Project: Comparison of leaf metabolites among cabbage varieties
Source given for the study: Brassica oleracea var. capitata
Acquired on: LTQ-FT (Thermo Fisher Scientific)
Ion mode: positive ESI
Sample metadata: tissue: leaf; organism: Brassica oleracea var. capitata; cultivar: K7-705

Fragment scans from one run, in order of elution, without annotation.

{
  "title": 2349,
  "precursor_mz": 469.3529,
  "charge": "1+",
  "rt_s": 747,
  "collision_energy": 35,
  "mz": [205.067, 279.230, 282.195, 314.048, 339.166, 349.142, 351.051, 379.064, 384.060, 389.211, 393.709, 408.991, 423.187, 440.286, 445.332, 451.188, 460.339, 461.064],
  "intensity": [296, 209, 268, 197, 506, 417, 562, 999, 436, 300, 240, 272, 401, 229, 225, 956, 930, 708]
}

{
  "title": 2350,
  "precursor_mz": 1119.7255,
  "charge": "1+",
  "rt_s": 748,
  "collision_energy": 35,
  "mz": [1009.696, 1092.768],
  "intensity": [999, 501]
}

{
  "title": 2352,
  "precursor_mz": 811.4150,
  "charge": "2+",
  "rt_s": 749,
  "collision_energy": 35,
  "mz": [666.124, 680.084, 680.992, 722.361, 723.122, 727.710, 736.570, 737.450, 788.115, 788.977, 793.033, 793.803, 1065.498, 1066.502, 1164.510, 1165.558, 1221.637, 1222.600],
  "intensity": [121, 480, 92, 68, 91, 41, 999, 190, 167, 46, 54, 40, 71, 46, 129, 118, 53, 40]
}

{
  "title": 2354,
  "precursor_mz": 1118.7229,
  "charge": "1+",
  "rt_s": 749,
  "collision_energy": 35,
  "mz": [440.810],
  "intensity": [999]
}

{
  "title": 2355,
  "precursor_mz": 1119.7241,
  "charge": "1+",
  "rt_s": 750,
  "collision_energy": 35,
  "mz": [732.279, 1087.438],
  "intensity": [999, 601]
}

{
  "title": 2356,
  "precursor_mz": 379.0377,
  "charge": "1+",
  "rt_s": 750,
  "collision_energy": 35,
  "mz": [309.959, 310.974],
  "intensity": [320, 999]
}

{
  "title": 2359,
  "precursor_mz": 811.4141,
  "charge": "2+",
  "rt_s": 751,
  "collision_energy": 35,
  "mz": [665.820, 666.493, 680.126, 680.988, 722.693, 736.643, 737.563, 788.162, 793.224, 794.075, 801.751, 1065.413, 1066.564, 1164.514, 1165.606, 1166.541, 1221.561, 1222.576],
  "intensity": [74, 90, 410, 84, 110, 999, 119, 190, 66, 52, 43, 66, 41, 146, 126, 38, 56, 51]
}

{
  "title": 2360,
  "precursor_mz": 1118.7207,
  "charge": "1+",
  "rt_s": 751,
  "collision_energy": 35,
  "mz": [665.979],
  "intensity": [999]
}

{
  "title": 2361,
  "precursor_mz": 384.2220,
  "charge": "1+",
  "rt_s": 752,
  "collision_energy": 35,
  "mz": [145.104, 162.919, 171.927, 249.044, 252.944, 268.927, 307.772, 315.028, 315.941, 321.288, 325.277, 328.658, 337.951, 340.729, 359.846, 366.145, 366.976, 375.397],
  "intensity": [43, 89, 67, 35, 999, 49, 34, 233, 168, 41, 120, 65, 91, 36, 34, 218, 53, 114]
}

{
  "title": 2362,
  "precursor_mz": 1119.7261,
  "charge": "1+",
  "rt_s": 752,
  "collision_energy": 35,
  "mz": [762.963, 994.523, 1055.196, 1092.174],
  "intensity": [999, 617, 157, 326]
}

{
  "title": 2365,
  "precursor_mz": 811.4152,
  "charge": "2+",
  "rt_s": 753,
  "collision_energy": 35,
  "mz": [666.455, 680.212, 681.010, 723.028, 727.840, 736.890, 737.967, 788.452, 793.389, 794.091, 802.035, 1066.525, 1067.494, 1164.556, 1165.567, 1166.648, 1221.439, 1222.552],
  "intensity": [172, 440, 133, 162, 32, 999, 58, 200, 73, 48, 44, 84, 26, 91, 127, 46, 33, 85]
}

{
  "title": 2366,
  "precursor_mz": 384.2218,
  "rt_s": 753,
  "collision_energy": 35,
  "mz": [132.102, 253.103],
  "intensity": [999, 34]
}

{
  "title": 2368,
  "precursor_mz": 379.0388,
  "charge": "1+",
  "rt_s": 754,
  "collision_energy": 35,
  "mz": [309.922, 310.932],
  "intensity": [303, 999]
}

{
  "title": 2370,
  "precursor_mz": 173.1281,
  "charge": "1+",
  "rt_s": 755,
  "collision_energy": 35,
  "mz": [127.076, 130.096, 131.989, 150.050, 155.088, 156.144],
  "intensity": [35, 56, 763, 26, 215, 999]
}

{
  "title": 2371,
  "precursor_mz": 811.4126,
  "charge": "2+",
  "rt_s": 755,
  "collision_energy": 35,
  "mz": [308.152, 666.109, 680.120, 680.993, 722.653, 727.895, 736.608, 737.442, 788.172, 792.901, 793.568, 801.717, 1065.578, 1066.521, 1164.482, 1165.517, 1221.622, 1222.646],
  "intensity": [34, 125, 509, 119, 143, 45, 999, 213, 221, 36, 64, 46, 84, 54, 158, 126, 68, 43]
}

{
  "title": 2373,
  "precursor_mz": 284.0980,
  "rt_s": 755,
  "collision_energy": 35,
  "mz": [152.041],
  "intensity": [999]
}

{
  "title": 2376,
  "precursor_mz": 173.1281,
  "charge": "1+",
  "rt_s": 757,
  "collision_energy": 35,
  "mz": [131.095, 132.019, 145.122, 155.190, 156.107],
  "intensity": [38, 696, 67, 182, 999]
}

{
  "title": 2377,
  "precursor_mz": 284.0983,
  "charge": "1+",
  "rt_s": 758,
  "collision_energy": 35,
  "mz": [152.063],
  "intensity": [999]
}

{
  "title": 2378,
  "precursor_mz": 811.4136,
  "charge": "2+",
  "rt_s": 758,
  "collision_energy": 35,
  "mz": [666.147, 680.172, 681.022, 722.339, 723.046, 728.562, 736.700, 737.451, 788.210, 788.836, 793.128, 793.865, 1066.559, 1164.498, 1165.548, 1166.591, 1221.583, 1222.694],
  "intensity": [120, 472, 138, 42, 141, 45, 999, 266, 163, 68, 64, 61, 55, 129, 112, 71, 40, 58]
}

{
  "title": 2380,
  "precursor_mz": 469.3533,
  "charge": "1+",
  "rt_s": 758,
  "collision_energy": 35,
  "mz": [213.145, 217.153, 229.096, 277.078, 329.042, 333.009, 338.402, 340.246, 347.300, 354.130, 396.381, 423.053, 433.315, 441.041, 441.970, 451.031, 452.180, 460.345],
  "intensity": [339, 366, 257, 310, 176, 601, 534, 999, 298, 218, 266, 652, 165, 626, 260, 649, 911, 246]
}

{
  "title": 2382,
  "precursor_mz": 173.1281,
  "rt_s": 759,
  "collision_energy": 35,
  "mz": [59.013, 115.054, 131.082, 132.140, 155.125, 156.138, 164.209],
  "intensity": [25, 24, 33, 666, 171, 999, 20]
}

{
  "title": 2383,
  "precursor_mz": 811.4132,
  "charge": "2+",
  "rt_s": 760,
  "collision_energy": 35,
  "mz": [666.269, 680.119, 681.015, 722.680, 727.907, 736.622, 737.500, 787.827, 788.549, 793.144, 793.912, 1065.434, 1066.457, 1164.470, 1165.539, 1166.632, 1221.495, 1222.602],
  "intensity": [116, 450, 105, 138, 66, 999, 224, 69, 174, 51, 61, 61, 59, 122, 131, 39, 61, 46]
}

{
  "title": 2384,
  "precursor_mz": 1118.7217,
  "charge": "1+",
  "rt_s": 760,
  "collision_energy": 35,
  "mz": [946.594],
  "intensity": [999]
}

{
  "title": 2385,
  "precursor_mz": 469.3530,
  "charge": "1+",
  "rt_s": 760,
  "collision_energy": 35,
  "mz": [145.039, 255.003, 261.108, 289.130, 334.964, 340.171, 349.943, 373.405, 378.695, 379.428, 381.652, 384.060, 413.253, 418.963, 419.740, 422.901, 441.221, 451.277],
  "intensity": [176, 226, 302, 360, 197, 254, 215, 341, 498, 169, 269, 393, 226, 163, 999, 635, 328, 448]
}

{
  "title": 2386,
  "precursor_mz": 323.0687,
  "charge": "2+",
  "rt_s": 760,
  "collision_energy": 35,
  "mz": [130.072, 258.586, 276.523, 285.611, 286.244, 291.799, 305.113, 314.501, 315.202, 387.069, 388.119, 396.053, 441.188, 442.084, 498.129, 516.055, 517.261, 570.132],
  "intensity": [898, 529, 47, 563, 85, 595, 78, 852, 100, 999, 96, 134, 113, 37, 43, 805, 73, 154]
}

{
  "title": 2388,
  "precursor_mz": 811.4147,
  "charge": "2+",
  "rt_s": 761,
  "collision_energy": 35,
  "mz": [666.077, 680.129, 681.096, 722.709, 736.625, 737.482, 787.803, 788.546, 793.246, 794.016, 801.818, 994.470, 1065.434, 1066.399, 1164.485, 1165.516, 1221.562, 1222.558],
  "intensity": [128, 491, 70, 142, 999, 190, 94, 121, 83, 45, 62, 39, 69, 41, 156, 104, 60, 44]
}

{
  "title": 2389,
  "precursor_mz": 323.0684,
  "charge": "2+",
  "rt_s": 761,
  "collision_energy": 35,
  "mz": [130.076, 131.245, 258.685, 276.475, 285.608, 291.648, 294.617, 314.745, 387.087, 388.060, 396.016, 397.178, 412.828, 441.137, 498.051, 516.048, 517.154, 570.122],
  "intensity": [955, 55, 595, 22, 632, 573, 24, 861, 999, 100, 104, 35, 44, 125, 45, 748, 104, 134]
}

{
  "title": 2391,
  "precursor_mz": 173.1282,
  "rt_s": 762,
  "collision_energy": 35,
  "mz": [59.086, 117.144, 130.962, 132.115, 145.182, 149.883, 155.166, 156.130],
  "intensity": [25, 34, 37, 713, 51, 29, 232, 999]
}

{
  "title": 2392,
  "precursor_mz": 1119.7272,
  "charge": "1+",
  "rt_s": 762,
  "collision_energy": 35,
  "mz": [736.109, 853.659, 878.578, 911.703, 1092.023],
  "intensity": [377, 483, 999, 681, 398]
}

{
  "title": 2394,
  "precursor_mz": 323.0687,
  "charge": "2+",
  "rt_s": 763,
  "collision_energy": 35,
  "mz": [130.074, 131.184, 258.621, 276.828, 285.590, 286.236, 291.514, 292.204, 314.629, 387.022, 388.031, 396.045, 441.070, 498.199, 516.067, 517.226, 570.069, 571.173],
  "intensity": [914, 39, 571, 91, 503, 100, 429, 76, 889, 999, 89, 139, 194, 44, 771, 140, 129, 43]
}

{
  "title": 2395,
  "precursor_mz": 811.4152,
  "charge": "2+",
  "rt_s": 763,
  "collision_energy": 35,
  "mz": [666.140, 680.161, 680.999, 722.633, 727.781, 728.607, 736.364, 737.002, 788.221, 788.913, 793.261, 793.990, 1065.488, 1066.461, 1164.496, 1165.456, 1166.562, 1222.554],
  "intensity": [158, 606, 149, 209, 91, 51, 504, 999, 189, 80, 87, 81, 86, 71, 168, 157, 56, 67]
}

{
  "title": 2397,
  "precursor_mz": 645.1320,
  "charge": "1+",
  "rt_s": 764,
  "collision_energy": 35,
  "mz": [387.103, 436.147, 441.133, 498.178, 516.053, 570.051, 627.072],
  "intensity": [829, 24, 58, 90, 999, 50, 282]
}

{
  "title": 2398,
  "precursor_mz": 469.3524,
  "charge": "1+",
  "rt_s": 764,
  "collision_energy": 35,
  "mz": [248.006, 262.152, 306.977, 333.271, 340.021, 342.787, 379.220, 394.182, 420.807, 425.169, 433.224, 438.850, 440.913, 449.418, 451.131, 454.097, 460.302, 461.385],
  "intensity": [164, 133, 195, 128, 495, 595, 884, 427, 143, 119, 999, 177, 929, 179, 515, 163, 135, 166]
}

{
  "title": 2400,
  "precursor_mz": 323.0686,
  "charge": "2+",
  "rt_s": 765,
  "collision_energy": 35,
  "mz": [130.090, 131.186, 258.643, 276.470, 285.643, 291.626, 305.372, 314.502, 315.161, 387.037, 388.090, 396.051, 441.062, 498.100, 516.025, 517.118, 570.135, 571.147],
  "intensity": [928, 40, 597, 52, 732, 519, 30, 720, 122, 999, 75, 107, 155, 58, 799, 111, 170, 29]
}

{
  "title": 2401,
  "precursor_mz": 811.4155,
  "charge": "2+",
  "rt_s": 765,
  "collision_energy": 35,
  "mz": [666.239, 680.177, 680.973, 722.738, 723.552, 736.730, 737.562, 788.219, 788.893, 793.254, 794.017, 1065.466, 1066.439, 1164.539, 1165.563, 1166.632, 1221.568, 1222.532],
  "intensity": [150, 453, 115, 104, 41, 999, 182, 130, 86, 42, 54, 54, 69, 85, 140, 49, 40, 68]
}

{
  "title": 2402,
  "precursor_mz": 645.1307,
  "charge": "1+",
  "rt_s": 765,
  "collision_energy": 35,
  "mz": [387.040, 441.040, 498.099, 516.017, 570.162, 627.195],
  "intensity": [819, 54, 83, 999, 41, 303]
}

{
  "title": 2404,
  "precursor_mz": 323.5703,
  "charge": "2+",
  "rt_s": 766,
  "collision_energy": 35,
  "mz": [130.074, 258.718, 259.539, 268.193, 285.732, 291.665, 292.607, 314.432, 315.363, 387.040, 388.013, 389.086, 396.005, 441.167, 516.052, 517.046, 518.027, 570.069],
  "intensity": [999, 618, 71, 268, 450, 739, 152, 666, 324, 949, 232, 76, 110, 104, 736, 159, 98, 121]
}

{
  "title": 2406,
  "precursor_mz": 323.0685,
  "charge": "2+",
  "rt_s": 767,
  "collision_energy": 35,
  "mz": [130.106, 258.569, 276.544, 285.576, 286.253, 291.559, 292.186, 314.541, 315.199, 387.118, 388.056, 396.032, 412.833, 441.041, 498.144, 516.072, 517.115, 570.159],
  "intensity": [970, 584, 77, 455, 66, 525, 66, 879, 119, 999, 62, 133, 42, 152, 40, 727, 89, 118]
}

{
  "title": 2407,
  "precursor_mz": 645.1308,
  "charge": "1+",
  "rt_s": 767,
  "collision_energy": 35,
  "mz": [387.055, 441.150, 498.062, 516.085, 570.086, 627.093],
  "intensity": [823, 68, 88, 999, 36, 311]
}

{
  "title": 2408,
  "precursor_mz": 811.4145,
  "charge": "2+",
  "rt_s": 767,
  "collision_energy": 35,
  "mz": [666.340, 680.195, 681.177, 722.762, 723.535, 728.028, 736.848, 788.498, 793.629, 801.785, 994.545, 1065.461, 1066.562, 1164.542, 1165.509, 1166.628, 1221.526, 1222.581],
  "intensity": [118, 408, 92, 119, 27, 60, 999, 178, 44, 33, 30, 41, 56, 98, 129, 37, 34, 47]
}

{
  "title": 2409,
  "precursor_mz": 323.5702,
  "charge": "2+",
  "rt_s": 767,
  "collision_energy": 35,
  "mz": [130.178, 258.721, 268.054, 285.749, 286.693, 291.629, 292.626, 314.638, 315.646, 387.019, 388.071, 388.979, 396.043, 441.079, 516.043, 517.086, 518.209, 570.229],
  "intensity": [999, 494, 155, 461, 62, 539, 82, 801, 101, 804, 148, 84, 125, 103, 623, 228, 70, 68]
}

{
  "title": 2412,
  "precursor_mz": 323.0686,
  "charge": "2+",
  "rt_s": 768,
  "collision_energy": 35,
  "mz": [130.084, 131.166, 253.943, 258.611, 276.664, 285.618, 291.647, 314.513, 315.242, 387.009, 388.083, 395.880, 413.017, 441.142, 498.052, 516.018, 517.091, 570.212],
  "intensity": [901, 24, 24, 553, 46, 556, 582, 851, 134, 999, 87, 120, 25, 116, 47, 682, 80, 128]
}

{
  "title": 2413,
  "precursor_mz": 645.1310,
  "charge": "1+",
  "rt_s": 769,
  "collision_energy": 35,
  "mz": [387.078, 441.165, 498.094, 516.079, 570.158, 627.198],
  "intensity": [795, 48, 82, 999, 42, 280]
}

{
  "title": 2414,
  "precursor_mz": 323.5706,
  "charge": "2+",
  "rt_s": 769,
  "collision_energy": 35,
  "mz": [130.139, 131.160, 258.658, 268.257, 285.674, 291.507, 292.267, 314.609, 315.568, 387.052, 388.070, 389.179, 395.990, 441.126, 498.125, 516.026, 517.108, 570.127],
  "intensity": [999, 53, 622, 82, 511, 467, 156, 858, 55, 873, 145, 111, 125, 152, 52, 703, 159, 92]
}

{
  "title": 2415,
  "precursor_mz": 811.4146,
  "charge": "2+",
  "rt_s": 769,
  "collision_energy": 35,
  "mz": [665.758, 666.505, 680.126, 680.857, 722.747, 728.150, 736.697, 737.445, 788.259, 793.189, 794.062, 1065.459, 1066.466, 1164.507, 1165.511, 1166.543, 1221.629, 1222.495],
  "intensity": [44, 116, 475, 135, 130, 55, 999, 242, 226, 73, 60, 58, 69, 120, 130, 53, 42, 56]
}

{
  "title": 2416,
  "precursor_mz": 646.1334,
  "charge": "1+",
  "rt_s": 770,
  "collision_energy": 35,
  "mz": [387.042, 388.158, 442.097, 498.276, 499.210, 516.082, 517.091, 571.206, 628.065],
  "intensity": [401, 581, 49, 33, 102, 296, 999, 48, 400]
}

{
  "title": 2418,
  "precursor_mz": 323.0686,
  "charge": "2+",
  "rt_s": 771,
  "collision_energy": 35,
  "mz": [130.057, 258.644, 275.172, 285.526, 286.151, 291.624, 292.242, 314.521, 315.242, 387.064, 388.120, 396.018, 397.078, 441.114, 498.037, 516.064, 517.134, 570.175],
  "intensity": [999, 587, 30, 459, 57, 553, 48, 769, 122, 974, 74, 102, 29, 124, 33, 774, 97, 141]
}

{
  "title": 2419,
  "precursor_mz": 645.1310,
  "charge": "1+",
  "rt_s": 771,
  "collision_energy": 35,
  "mz": [387.053, 441.206, 498.085, 516.000, 570.134, 627.174],
  "intensity": [793, 58, 101, 999, 36, 266]
}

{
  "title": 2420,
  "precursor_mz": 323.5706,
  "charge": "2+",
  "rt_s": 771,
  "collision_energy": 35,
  "mz": [130.095, 258.681, 259.673, 268.216, 285.748, 291.728, 292.669, 314.726, 315.667, 387.072, 388.077, 396.046, 440.996, 498.138, 516.052, 517.106, 518.117, 570.073],
  "intensity": [999, 593, 76, 137, 507, 521, 95, 929, 80, 870, 196, 93, 108, 70, 869, 140, 105, 118]
}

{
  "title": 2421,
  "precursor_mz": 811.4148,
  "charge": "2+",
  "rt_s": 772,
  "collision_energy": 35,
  "mz": [666.188, 680.129, 680.960, 722.701, 727.978, 736.323, 736.985, 737.992, 788.146, 788.861, 793.351, 801.862, 1065.488, 1066.585, 1164.447, 1165.554, 1221.612, 1222.568],
  "intensity": [196, 757, 126, 176, 87, 681, 999, 66, 229, 97, 92, 127, 85, 71, 185, 165, 106, 87]
}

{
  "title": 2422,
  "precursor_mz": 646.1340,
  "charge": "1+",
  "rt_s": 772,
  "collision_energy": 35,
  "mz": [387.086, 388.078, 441.111, 442.072, 498.014, 498.952, 516.087, 517.065, 571.161, 628.083],
  "intensity": [420, 592, 29, 45, 31, 80, 330, 999, 48, 380]
}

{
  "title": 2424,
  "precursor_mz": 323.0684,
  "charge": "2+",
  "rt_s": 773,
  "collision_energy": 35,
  "mz": [130.084, 131.070, 258.662, 285.635, 291.687, 308.235, 314.526, 315.210, 387.043, 388.080, 396.079, 441.024, 442.161, 498.176, 499.050, 515.960, 517.010, 570.134],
  "intensity": [933, 37, 587, 612, 719, 27, 815, 182, 999, 135, 135, 170, 39, 33, 25, 875, 108, 176]
}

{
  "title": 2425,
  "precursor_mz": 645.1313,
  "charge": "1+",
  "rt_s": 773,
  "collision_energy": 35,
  "mz": [387.085, 440.951, 498.125, 516.068, 570.066, 627.094],
  "intensity": [846, 55, 105, 999, 39, 277]
}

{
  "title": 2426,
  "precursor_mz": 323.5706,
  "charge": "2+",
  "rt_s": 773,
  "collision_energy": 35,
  "mz": [130.096, 258.686, 268.273, 285.659, 286.518, 291.648, 314.639, 315.675, 387.046, 388.049, 389.121, 395.929, 441.106, 516.090, 517.058, 518.131, 570.067, 571.216],
  "intensity": [999, 583, 266, 528, 99, 697, 943, 75, 913, 169, 81, 141, 100, 894, 134, 73, 132, 69]
}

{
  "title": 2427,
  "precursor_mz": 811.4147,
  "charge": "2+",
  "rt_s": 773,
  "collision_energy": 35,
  "mz": [665.789, 666.527, 680.130, 680.972, 722.652, 728.166, 736.672, 737.476, 787.820, 788.422, 793.238, 794.085, 1065.491, 1066.594, 1164.564, 1165.567, 1221.593, 1222.582],
  "intensity": [49, 109, 570, 105, 160, 65, 999, 256, 86, 121, 62, 58, 64, 52, 172, 122, 52, 61]
}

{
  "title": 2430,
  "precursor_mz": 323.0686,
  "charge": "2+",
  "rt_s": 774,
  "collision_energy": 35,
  "mz": [130.085, 131.154, 258.608, 276.711, 285.620, 286.226, 291.595, 314.576, 315.216, 387.037, 388.117, 395.979, 441.156, 498.133, 516.099, 517.165, 570.146, 571.141],
  "intensity": [939, 34, 567, 59, 483, 78, 642, 744, 44, 999, 83, 131, 147, 53, 778, 105, 157, 36]
}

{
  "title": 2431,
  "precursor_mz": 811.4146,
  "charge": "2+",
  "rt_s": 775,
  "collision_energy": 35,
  "mz": [666.217, 667.013, 679.770, 680.609, 722.842, 727.774, 736.709, 737.578, 788.222, 788.933, 793.658, 1065.535, 1066.578, 1164.579, 1165.580, 1166.602, 1221.738, 1222.605],
  "intensity": [135, 55, 145, 496, 133, 59, 999, 316, 179, 72, 79, 43, 63, 125, 140, 45, 42, 70]
}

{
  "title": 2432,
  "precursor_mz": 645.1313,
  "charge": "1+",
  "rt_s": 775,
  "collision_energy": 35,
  "mz": [387.059, 436.361, 441.067, 498.040, 516.055, 570.085, 627.074],
  "intensity": [779, 24, 44, 100, 999, 34, 310]
}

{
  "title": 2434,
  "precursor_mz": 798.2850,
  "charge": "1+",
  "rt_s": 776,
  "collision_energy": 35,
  "mz": [517.148, 591.057, 608.994, 611.571, 625.318, 636.423, 648.966, 666.563, 681.063, 697.616, 699.991, 723.079, 753.112, 777.549, 789.963],
  "intensity": [258, 90, 447, 178, 57, 999, 221, 340, 155, 187, 166, 344, 198, 133, 192]
}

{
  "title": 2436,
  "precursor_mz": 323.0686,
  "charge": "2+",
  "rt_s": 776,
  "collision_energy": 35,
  "mz": [130.099, 258.619, 262.606, 285.572, 286.265, 291.648, 314.536, 315.225, 338.902, 387.018, 388.061, 395.931, 413.044, 441.096, 498.116, 516.040, 517.192, 570.160],
  "intensity": [964, 498, 24, 497, 49, 582, 760, 65, 31, 999, 57, 128, 27, 135, 48, 714, 82, 132]
}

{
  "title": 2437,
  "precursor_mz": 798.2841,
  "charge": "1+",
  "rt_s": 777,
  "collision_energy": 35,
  "mz": [365.733, 478.050, 489.301, 516.866, 542.021, 627.831, 647.168, 648.365, 699.146, 700.211, 708.514, 753.453],
  "intensity": [131, 99, 926, 436, 999, 669, 646, 813, 857, 342, 354, 718]
}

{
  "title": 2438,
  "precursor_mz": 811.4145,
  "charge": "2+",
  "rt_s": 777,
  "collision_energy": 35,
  "mz": [666.068, 679.800, 680.410, 681.046, 722.644, 727.986, 736.409, 737.236, 788.195, 789.079, 793.141, 793.982, 802.065, 1065.447, 1066.470, 1164.474, 1165.556, 1222.621],
  "intensity": [162, 260, 369, 199, 164, 103, 731, 999, 262, 67, 77, 78, 60, 85, 67, 151, 187, 74]
}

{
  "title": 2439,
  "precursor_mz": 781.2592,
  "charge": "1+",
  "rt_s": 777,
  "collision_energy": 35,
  "mz": [369.293, 404.111, 406.188, 608.215, 618.804, 622.271, 635.234, 644.448, 647.821, 648.510, 662.241, 665.075, 680.573, 697.448, 699.559, 736.816, 763.060, 764.588],
  "intensity": [199, 225, 322, 199, 656, 367, 186, 285, 178, 222, 148, 71, 136, 759, 117, 410, 999, 216]
}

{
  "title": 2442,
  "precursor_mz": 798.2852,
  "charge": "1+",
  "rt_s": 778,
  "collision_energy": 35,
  "mz": [514.725, 542.444, 574.874, 606.545, 609.383, 629.039, 648.838, 666.218, 759.062, 773.263, 779.428],
  "intensity": [140, 110, 194, 368, 481, 434, 541, 620, 999, 607, 100]
}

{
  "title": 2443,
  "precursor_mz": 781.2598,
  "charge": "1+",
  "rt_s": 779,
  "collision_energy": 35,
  "mz": [520.913, 540.260, 588.080, 634.587, 648.710, 680.726, 683.263, 692.996, 698.827, 707.727, 736.198, 738.513, 754.589, 763.024, 764.447],
  "intensity": [67, 635, 233, 138, 129, 181, 488, 404, 999, 425, 372, 246, 970, 181, 244]
}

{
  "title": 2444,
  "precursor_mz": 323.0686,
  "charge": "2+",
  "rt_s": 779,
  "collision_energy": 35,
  "mz": [130.142, 131.094, 258.604, 276.731, 285.670, 291.622, 314.649, 339.293, 387.038, 388.083, 396.044, 412.906, 441.041, 498.137, 516.113, 517.190, 570.037, 571.216],
  "intensity": [947, 29, 578, 80, 460, 623, 776, 26, 999, 89, 125, 23, 135, 25, 743, 96, 105, 24]
}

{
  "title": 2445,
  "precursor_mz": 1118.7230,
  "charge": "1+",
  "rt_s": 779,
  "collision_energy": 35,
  "mz": [872.327],
  "intensity": [999]
}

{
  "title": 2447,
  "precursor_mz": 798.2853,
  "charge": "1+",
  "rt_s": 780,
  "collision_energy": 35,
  "mz": [342.118, 407.256, 440.995, 544.124, 648.851, 669.069, 681.378, 682.303, 699.864, 709.876],
  "intensity": [184, 633, 280, 999, 582, 206, 359, 661, 858, 517]
}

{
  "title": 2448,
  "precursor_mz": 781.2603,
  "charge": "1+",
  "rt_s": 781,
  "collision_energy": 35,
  "mz": [386.983, 397.363, 478.356, 587.283, 620.665, 649.189, 683.111, 697.946, 698.631, 749.903, 762.896],
  "intensity": [283, 142, 338, 318, 365, 417, 999, 491, 367, 585, 367]
}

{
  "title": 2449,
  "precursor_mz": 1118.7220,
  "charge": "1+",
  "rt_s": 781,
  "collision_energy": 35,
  "mz": [860.449],
  "intensity": [999]
}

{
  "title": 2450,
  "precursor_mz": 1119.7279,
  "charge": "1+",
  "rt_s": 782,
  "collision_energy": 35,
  "mz": [655.653, 974.663, 1008.767, 1076.001, 1087.732],
  "intensity": [128, 283, 450, 246, 999]
}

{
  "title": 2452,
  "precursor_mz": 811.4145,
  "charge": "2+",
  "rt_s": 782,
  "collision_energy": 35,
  "mz": [665.770, 666.568, 680.093, 680.988, 722.794, 723.552, 736.278, 737.048, 788.226, 793.719, 801.914, 1065.519, 1066.469, 1164.565, 1165.573, 1166.579, 1221.620, 1222.521],
  "intensity": [69, 126, 685, 113, 170, 55, 506, 999, 308, 112, 55, 79, 56, 173, 160, 55, 66, 74]
}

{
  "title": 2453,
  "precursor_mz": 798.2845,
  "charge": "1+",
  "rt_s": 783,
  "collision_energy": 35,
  "mz": [413.898, 434.494, 474.309, 599.887, 647.905, 683.351, 737.034, 745.048, 786.679],
  "intensity": [758, 999, 295, 886, 377, 295, 523, 526, 295]
}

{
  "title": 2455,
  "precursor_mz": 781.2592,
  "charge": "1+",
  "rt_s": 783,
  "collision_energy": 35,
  "mz": [508.829, 516.880, 588.895, 636.018, 648.985, 680.557, 683.076, 693.950, 697.253, 698.372, 707.928, 763.621, 771.756],
  "intensity": [162, 207, 887, 137, 608, 293, 491, 280, 859, 999, 365, 838, 999]
}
